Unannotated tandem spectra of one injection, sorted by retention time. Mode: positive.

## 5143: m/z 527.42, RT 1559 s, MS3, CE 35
323.399/234
341.411/999
414.258/319
428.342/314
438.227/327
456.321/734
491.437/268
499.296/191
509.364/886
510.338/317

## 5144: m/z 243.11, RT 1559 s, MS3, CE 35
132.004/80
197.118/999
225.026/664

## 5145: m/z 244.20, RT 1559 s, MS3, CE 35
68.092/307
86.856/70
172.418/87
196.587/66
198.061/999
199.239/81
216.267/97
226.169/412
227.107/188

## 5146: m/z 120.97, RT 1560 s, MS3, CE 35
91.296/319
92.975/665
93.884/591
103.757/153
104.483/999

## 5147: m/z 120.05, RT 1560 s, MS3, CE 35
93.274/999

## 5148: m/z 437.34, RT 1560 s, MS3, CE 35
137.855/70
194.978/41
207.234/61
225.132/723
243.199/999
322.308/31
332.263/312
340.304/171
350.124/116
419.310/899

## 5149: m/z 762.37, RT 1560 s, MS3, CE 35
322.220/53
332.248/72
403.342/62
419.424/374
437.436/216
536.484/146
657.478/88
718.632/143
726.597/85
744.369/999

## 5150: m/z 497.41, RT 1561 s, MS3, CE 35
175.077/41
303.249/60
323.222/67
340.348/125
341.292/293
400.483/48
437.359/254
463.350/151
479.345/999
480.391/377

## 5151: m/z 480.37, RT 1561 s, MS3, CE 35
255.153/436
256.072/136
323.100/106
326.314/557
366.317/267
383.281/323
384.338/97
437.359/810
462.466/450
463.221/999

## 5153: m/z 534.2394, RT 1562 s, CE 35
245.119/47
346.256/39
364.118/33
387.063/38
415.174/351
498.278/34
516.228/999

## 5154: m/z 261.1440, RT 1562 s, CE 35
243.123/999

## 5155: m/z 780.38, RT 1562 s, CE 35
243.132/32
332.272/47
419.283/72
437.324/999
536.365/55
554.310/180
675.296/112
744.364/110
761.675/38
762.417/403

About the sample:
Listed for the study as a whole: food metagenome, blank sample
Acquired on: LTQ-FT (Thermo Fisher Scientific)
This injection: organism: food metagenome; food: Natto
Study: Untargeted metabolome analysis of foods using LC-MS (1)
